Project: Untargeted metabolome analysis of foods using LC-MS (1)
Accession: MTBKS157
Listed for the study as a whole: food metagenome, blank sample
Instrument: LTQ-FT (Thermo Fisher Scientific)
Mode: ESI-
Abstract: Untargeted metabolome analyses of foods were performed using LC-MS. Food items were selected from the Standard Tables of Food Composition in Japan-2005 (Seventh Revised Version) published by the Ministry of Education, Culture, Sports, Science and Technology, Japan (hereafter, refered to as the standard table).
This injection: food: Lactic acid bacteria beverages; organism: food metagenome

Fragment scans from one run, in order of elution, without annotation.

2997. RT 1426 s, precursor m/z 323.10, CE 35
- Dominant [50-100%]: 277.09
- Major [20-50%]: 233.01
- Minor [5-20%]: 112.90, 125.10, 143.01, 161.01, 197.11, 249.25, 263.10, 279.10, 287.02, 295.06, 305.14
- Trace [0-5%]: 178.92, 198.93, 209.20, 216.87, 261.11, 275.32, 281.38, 293.27, 293.96

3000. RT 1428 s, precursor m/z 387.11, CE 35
- Dominant [50-100%]: 341.14

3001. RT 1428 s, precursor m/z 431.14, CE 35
- Dominant [50-100%]: 341.21
- Minor [5-20%]: 160.97
- Trace [0-5%]: 178.88

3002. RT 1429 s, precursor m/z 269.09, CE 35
- Dominant [50-100%]: 178.92
- Major [20-50%]: 88.96
- Minor [5-20%]: 160.95
- Trace [0-5%]: 143.08, 251.04

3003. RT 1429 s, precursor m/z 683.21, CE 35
- Dominant [50-100%]: 621.37, 665.32
- Major [20-50%]: 595.25, 603.28, 647.37
- Minor [5-20%]: 308.19, 341.28, 464.01, 494.22, 585.43, 587.26, 593.37, 664.70
- Trace [0-5%]: 646.56

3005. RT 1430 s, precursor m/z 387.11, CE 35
- Dominant [50-100%]: 341.13

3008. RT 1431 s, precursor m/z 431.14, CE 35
- Dominant [50-100%]: 341.22
- Minor [5-20%]: 161.04
- Trace [0-5%]: 179.04

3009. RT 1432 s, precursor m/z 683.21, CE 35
- Dominant [50-100%]: 665.22
- Major [20-50%]: 595.25, 603.37, 621.30
- Minor [5-20%]: 464.10, 587.35
- Trace [0-5%]: 290.06, 341.24, 494.19, 569.22, 585.32, 646.68, 647.30

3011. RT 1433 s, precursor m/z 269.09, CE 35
- Dominant [50-100%]: 178.99
- Major [20-50%]: 88.88
- Minor [5-20%]: 160.96
- Trace [0-5%]: 118.81, 142.99, 208.98, 251.00

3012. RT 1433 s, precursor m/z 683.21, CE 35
- Dominant [50-100%]: 665.18
- Major [20-50%]: 603.27, 621.33
- Minor [5-20%]: 587.33, 595.28, 647.33
- Trace [0-5%]: 341.17, 494.07, 577.46

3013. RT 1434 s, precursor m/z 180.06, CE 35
- Dominant [50-100%]: 162.90
- Major [20-50%]: 161.84
- Minor [5-20%]: 88.84, 89.80, 93.97, 114.07, 119.81, 134.95, 137.09
- Trace [0-5%]: 123.87, 151.01, 151.91

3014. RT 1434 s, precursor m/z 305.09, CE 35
- Dominant [50-100%]: 259.10, 287.12
- Major [20-50%]: 160.88, 179.07, 245.14, 261.12
- Minor [5-20%]: 100.99, 143.07, 159.00, 167.02, 184.91, 187.21, 209.06, 215.08, 217.32, 219.09, 233.29, 257.26, 263.07, 268.68, 273.06, 276.99

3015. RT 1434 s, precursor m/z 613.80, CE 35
- Dominant [50-100%]: 545.37, 569.28, 577.71, 595.92
- Major [20-50%]: 330.69, 555.96, 567.08, 568.00, 570.05, 604.88
- Minor [5-20%]: 321.08, 387.28, 423.90, 433.27, 485.45, 505.15, 523.98, 525.32, 541.46, 546.17, 565.67, 585.16

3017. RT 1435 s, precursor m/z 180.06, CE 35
- Dominant [50-100%]: 162.96
- Major [20-50%]: 135.02, 136.06, 143.99
- Minor [5-20%]: 71.04, 89.01, 118.76, 119.81, 123.62, 131.98, 137.00, 138.04, 142.95, 152.13, 161.95
- Trace [0-5%]: 106.39, 113.90, 149.86, 150.80

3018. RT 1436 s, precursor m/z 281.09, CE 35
- Dominant [50-100%]: 235.11
- Minor [5-20%]: 237.08, 263.14
- Trace [0-5%]: 143.02, 209.12, 221.04

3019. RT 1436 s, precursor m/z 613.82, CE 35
- Dominant [50-100%]: 523.49, 574.82, 585.42, 596.19
- Major [20-50%]: 484.35, 503.10, 507.23, 541.95, 595.37
- Minor [5-20%]: 385.05, 529.46, 567.46, 569.49, 570.81

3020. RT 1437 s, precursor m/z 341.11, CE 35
- Dominant [50-100%]: 178.98, 179.95
- Major [20-50%]: 161.14, 296.11
- Minor [5-20%]: 100.72, 112.91, 113.85, 118.99, 119.94, 143.15, 143.95, 149.07, 161.96, 252.24, 255.37, 280.27, 282.16, 294.19, 297.57, 298.33, 300.92, 312.13

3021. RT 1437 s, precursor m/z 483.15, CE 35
- Dominant [50-100%]: 385.23
- Major [20-50%]: 187.21
- Minor [5-20%]: 341.14, 367.11, 393.17, 464.55
- Trace [0-5%]: 303.12, 363.12, 374.15, 423.49, 465.35

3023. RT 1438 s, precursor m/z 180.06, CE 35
- Dominant [50-100%]: 143.89, 162.95
- Major [20-50%]: 107.42, 119.97, 149.98, 161.97
- Minor [5-20%]: 88.96, 90.04, 113.99, 118.79, 123.96, 131.97, 135.16, 135.98, 136.88, 138.13, 142.91, 151.85
- Trace [0-5%]: 88.24, 109.97, 123.24, 134.11

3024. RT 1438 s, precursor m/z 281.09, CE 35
- Dominant [50-100%]: 235.01
- Trace [0-5%]: 161.03, 191.04, 263.04

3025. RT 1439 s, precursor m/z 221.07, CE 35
- Dominant [50-100%]: 84.87, 112.97, 128.99, 131.00, 161.05, 203.13
- Major [20-50%]: 86.94, 88.81, 98.94, 100.89, 110.94, 142.97, 191.11
- Minor [5-20%]: 72.96, 125.00, 127.09, 149.14, 154.96, 158.92, 174.96, 177.22, 185.09

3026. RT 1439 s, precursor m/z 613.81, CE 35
- Dominant [50-100%]: 560.13, 569.14, 583.30, 595.29
- Major [20-50%]: 270.97, 412.23, 451.17, 462.20, 468.44, 495.19, 512.10, 528.33, 553.59, 559.06, 596.13
- Minor [5-20%]: 203.37, 253.04, 535.52, 545.20, 567.44, 574.95, 577.37

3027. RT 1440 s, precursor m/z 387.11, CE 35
- Dominant [50-100%]: 342.14
- Major [20-50%]: 341.47

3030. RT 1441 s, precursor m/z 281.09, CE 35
- Dominant [50-100%]: 235.09
- Minor [5-20%]: 190.96, 221.12
- Trace [0-5%]: 112.96, 262.96

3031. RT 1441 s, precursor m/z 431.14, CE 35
- Dominant [50-100%]: 342.13
- Major [20-50%]: 341.16
- Minor [5-20%]: 417.23
- Trace [0-5%]: 162.05, 395.62, 414.02

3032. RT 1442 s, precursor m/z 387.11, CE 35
- Dominant [50-100%]: 342.17
- Minor [5-20%]: 341.36

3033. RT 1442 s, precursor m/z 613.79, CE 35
- Dominant [50-100%]: 569.58, 594.75
- Major [20-50%]: 269.95, 485.33, 524.12, 567.19, 570.39, 587.64
- Minor [5-20%]: 271.18, 293.66, 323.97, 395.23, 398.64, 416.62, 434.00, 438.06, 468.55, 505.19, 523.50, 525.60, 568.10, 596.43

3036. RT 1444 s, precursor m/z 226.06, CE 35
- Dominant [50-100%]: 180.15
- Major [20-50%]: 179.32
- Minor [5-20%]: 182.26, 196.23, 198.13, 208.34
- Trace [0-5%]: 102.00, 184.91

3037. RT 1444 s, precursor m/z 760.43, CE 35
- Dominant [50-100%]: 273.24, 374.26, 742.55
- Major [20-50%]: 229.30, 268.34, 307.17, 418.23, 469.53, 610.57, 699.54, 716.41, 743.58
- Minor [5-20%]: 242.19, 248.24, 323.46, 342.08, 436.00, 534.69, 598.64, 614.47, 700.49, 717.88

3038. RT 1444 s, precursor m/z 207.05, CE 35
- Dominant [50-100%]: 160.96
- Minor [5-20%]: 163.00
- Trace [0-5%]: 179.02, 189.11
